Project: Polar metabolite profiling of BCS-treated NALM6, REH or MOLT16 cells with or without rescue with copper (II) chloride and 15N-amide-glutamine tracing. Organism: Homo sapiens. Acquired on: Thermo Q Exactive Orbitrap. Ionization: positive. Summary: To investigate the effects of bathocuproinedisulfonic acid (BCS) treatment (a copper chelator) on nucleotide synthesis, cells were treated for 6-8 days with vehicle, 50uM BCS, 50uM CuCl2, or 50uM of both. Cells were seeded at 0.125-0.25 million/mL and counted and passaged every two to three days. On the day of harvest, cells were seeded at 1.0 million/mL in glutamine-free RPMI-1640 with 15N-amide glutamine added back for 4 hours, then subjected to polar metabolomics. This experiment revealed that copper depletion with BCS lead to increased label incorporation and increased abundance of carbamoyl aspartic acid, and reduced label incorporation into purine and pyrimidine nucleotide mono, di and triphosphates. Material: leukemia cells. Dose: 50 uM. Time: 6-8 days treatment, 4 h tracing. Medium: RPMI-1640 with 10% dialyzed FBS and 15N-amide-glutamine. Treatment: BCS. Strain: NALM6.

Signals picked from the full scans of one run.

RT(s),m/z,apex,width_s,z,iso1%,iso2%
562,125.090,5.8e6,6,1,3,-
562,233.076,3.5e6,9,1,8,-
562,378.082,2.4e6,16,1,17,-
562,141.018,2.4e6,16,1,9,-
562,360.059,2.1e6,9,-,-,-
562,129.018,1.9e6,9,1,10,-
562,174.040,1.8e6,18,1,6,-
562,493.110,1.1e6,6,1,18,-
562,199.022,9.3e5,15,-,-,-
562,394.077,9.1e5,10,1,16,-
563,133.061,6.2e7,6,1,4,1
563,192.051,3.2e6,15,-,-,-
563,116.034,1.6e6,10,-,-,-
563,210.061,1.3e6,12,-,-,-
563,104.071,1.2e6,10,-,-,-
563,95.013,1.2e6,12,-,-,-
565,106.050,1.6e6,9,-,-,-
565,90.055,1.0e6,12,-,-,-
566,98.071,3.0e7,9,1,5,-
567,232.042,1.0e6,16,-,-,-
569,333.085,1.4e7,7,1,12,4
569,383.037,4.8e6,7,1,12,2
569,347.070,3.9e6,7,1,11,-
569,257.076,1.9e6,7,1,13,-
569,191.066,1.9e6,13,1,7,-
569,99.079,1.8e6,7,-,-,-
569,81.045,1.6e6,7,1,5,-
569,245.076,1.6e6,7,-,-,-
569,294.081,1.4e6,6,1,13,-
569,360.059,1.4e6,6,-,-,-
569,336.089,1.4e6,7,-,-,-
569,329.060,1.3e6,7,1,11,-
569,382.041,1.2e6,7,-,-,-
569,224.076,1.1e6,6,-,-,-
569,362.059,9.3e5,7,-,-,-
569,149.082,8.9e5,16,1,13,-
569,239.066,8.6e5,7,-,-,-
570,98.071,3.1e7,6,1,5,-
570,508.110,1.4e6,6,-,-,-
573,148.061,1.2e8,6,1,19,3
573,84.044,7.2e6,4,1,14,-
575,104.107,3.8e6,6,-,-,-
575,74.096,2.4e6,7,-,-,-
575,104.071,1.4e6,6,-,-,-
576,102.055,2.0e7,7,1,4,-
576,154.074,5.9e6,7,-,-,-
576,148.054,3.1e6,7,-,-,-
576,149.058,2.4e6,7,-,-,-
576,148.067,2.2e6,7,-,-,-
576,148.066,2.0e6,6,-,-,-
576,180.087,2.0e6,6,-,-,-
576,76.039,2.0e6,7,-,-,-
576,88.076,1.2e6,9,-,-,-
576,110.057,9.7e5,6,-,-,-
576,148.053,9.3e5,7,-,-,-
578,184.073,2.6e8,12,1,6,1
578,130.050,1.8e8,7,1,5,-
578,106.050,4.1e6,4,-,-,-
578,216.063,3.4e6,6,1,4,-
578,118.061,2.9e6,7,-,-,-
578,118.086,2.5e6,7,-,-,-
578,131.034,1.6e6,7,-,-,-
578,136.064,1.4e6,7,-,-,-
578,334.089,1.1e6,19,-,-,-
578,185.071,9.1e5,12,-,-,-
579,367.137,3.0e6,10,-,-,-
579,206.055,2.6e6,12,-,-,-
579,99.079,1.9e6,9,-,-,-
579,125.000,1.8e6,9,-,-,-
579,149.023,1.3e6,34,-,-,-
579,144.066,9.2e5,12,-,-,-
579,401.137,8.7e5,16,1,12,-
581,98.071,3.4e7,6,-,-,-
581,125.090,6.2e6,10,1,3,-
581,81.045,1.7e6,7,-,-,-
581,153.077,9.9e5,6,-,-,-
584,102.055,7.9e6,7,-,-,-
584,399.143,5.2e6,16,1,18,-
584,106.050,2.0e6,12,-,-,-
584,74.096,1.2e6,4,-,-,-
590,148.073,1.1e7,10,1,7,1
590,333.085,9.7e6,19,-,-,-
590,162.076,6.7e6,19,1,5,-
590,262.050,4.1e6,18,-,-,-
590,220.081,2.1e6,7,1,7,-
590,180.087,1.7e6,12,1,11,-
590,688.130,1.6e6,7,1,28,11
591,263.086,8.3e6,9,1,9,1
591,527.052,2.1e6,18,1,25,10
591,139.055,1.9e6,13,-,-,-
591,509.077,1.0e6,16,-,-,-
591,134.045,9.6e5,13,-,-,-
591,336.089,8.9e5,19,-,-,-
594,124.087,5.1e7,10,-,-,-
594,166.071,1.5e7,6,-,-,-
595,98.071,1.9e7,7,-,-,-
595,83.060,1.3e6,10,-,-,-
595,81.045,1.2e6,6,-,-,-
597,505.070,6.8e7,16,1,21,8
597,508.073,6.5e6,16,-,-,-
597,140.011,3.5e6,9,-,-,-
597,102.055,2.0e6,4,-,-,-
597,261.071,1.5e6,12,1,9,-
597,306.074,1.2e6,16,1,14,-
598,173.021,3.2e7,12,1,4,1
598,148.073,9.7e6,13,-,-,-
598,98.984,9.0e6,10,-,-,-
598,345.033,3.6e6,10,1,8,4
598,125.090,3.5e6,10,-,-,-
598,74.096,3.1e6,10,-,-,-
598,320.073,1.3e6,16,1,14,-
598,322.088,1.1e6,12,1,11,-
600,293.097,7.3e6,12,1,11,-
601,195.003,4.0e6,12,1,4,-
601,419.081,1.4e6,12,1,15,-
601,367.015,9.0e5,9,-,-,-
603,250.091,3.6e6,18,1,9,-
603,347.070,2.0e6,22,1,10,-
603,257.076,1.9e6,34,1,10,-
603,329.060,1.2e6,23,1,17,-
606,124.087,6.0e7,4,-,-,-
606,99.079,1.3e6,12,-,-,-
606,81.045,1.3e6,6,-,-,-
609,428.035,4.0e6,18,1,10,18
609,316.054,2.1e6,15,1,11,-
609,302.086,9.8e5,13,1,13,-
609,245.112,9.7e5,15,1,14,-
612,124.087,4.5e7,6,-,-,-
613,297.059,1.1e6,13,-,-,-
613,167.068,9.9e5,12,-,-,-
614,166.071,2.4e8,13,1,6,1
614,148.061,5.8e7,21,1,6,1
614,298.057,1.7e7,13,1,8,1
614,148.073,7.8e6,19,-,-,-
614,120.066,5.9e6,16,1,4,-
614,212.095,4.3e6,34,1,6,-
614,102.055,3.6e6,4,-,-,-
614,84.044,3.2e6,16,-,-,-
614,296.063,2.1e6,13,-,-,-
614,239.066,2.1e6,22,1,11,-
614,224.076,1.8e6,22,1,11,-
614,88.076,1.2e6,10,-,-,-
614,226.180,9.9e5,34,1,16,-
614,294.081,9.6e5,22,-,-,-
614,106.050,8.6e5,22,-,-,-
616,174.040,5.7e6,16,1,6,-
616,156.029,1.3e6,16,-,-,-
616,146.045,1.1e6,21,-,-,-
616,128.034,9.8e5,19,-,-,-
616,190.035,9.5e5,19,-,-,-
616,329.144,9.3e5,32,1,16,-
620,124.087,4.7e7,9,-,-,-
620,102.055,3.6e6,10,-,-,-
620,74.096,2.5e6,18,-,-,-
620,88.076,1.4e6,509,-,-,-
620,133.061,8.9e5,18,-,-,-
620,104.071,8.8e5,22,-,-,-
622,210.061,2.6e7,18,1,7,1
622,192.051,2.3e7,18,1,6,-
622,233.026,1.1e7,18,1,7,2
622,402.086,4.3e6,12,1,13,3
622,228.071,2.5e6,15,1,7,-
622,407.041,1.9e6,12,1,15,-
622,249.045,1.8e6,15,-,-,-
622,131.034,1.7e6,18,1,6,-
622,384.076,1.4e6,12,-,-,-
622,428.082,1.3e6,19,-,-,-
622,157.013,1.3e6,15,-,-,-
622,446.093,1.0e6,18,1,18,-
626,165.088,1.3e7,6,1,3,2
626,278.086,8.9e6,6,1,10,-
626,204.050,6.6e6,6,1,7,2
626,351.047,5.5e6,10,1,11,-
626,191.067,5.3e6,16,-,-,-
626,139.040,3.9e6,9,1,6,-
626,349.053,3.4e6,9,-,-,-
626,296.096,3.3e6,6,1,8,-
626,156.077,3.0e6,22,1,7,-
626,321.091,2.8e6,6,1,12,-
626,236.102,2.8e6,10,1,9,-
626,277.102,2.6e6,6,1,10,-
626,337.086,2.5e6,6,1,12,-
626,322.075,2.3e6,9,1,13,-
626,226.056,2.3e6,6,1,6,-
626,208.045,2.2e6,16,1,5,-
626,234.108,2.1e6,10,1,7,-
626,231.097,2.0e6,15,1,8,-
626,137.046,2.0e6,9,-,-,-
626,295.112,1.9e6,6,1,9,-
626,316.067,1.9e6,6,-,-,-
626,112.039,1.3e6,28,1,8,-
626,275.086,1.3e6,16,1,11,-
626,230.065,1.3e6,18,-,-,-
626,164.056,1.2e6,10,-,-,-
626,260.075,1.2e6,6,-,-,-
626,303.081,1.2e6,6,-,-,-
626,291.081,1.1e6,9,-,-,-
626,365.081,1.1e6,10,-,-,-
626,276.070,1.0e6,19,-,-,-
626,168.029,1.0e6,6,-,-,-
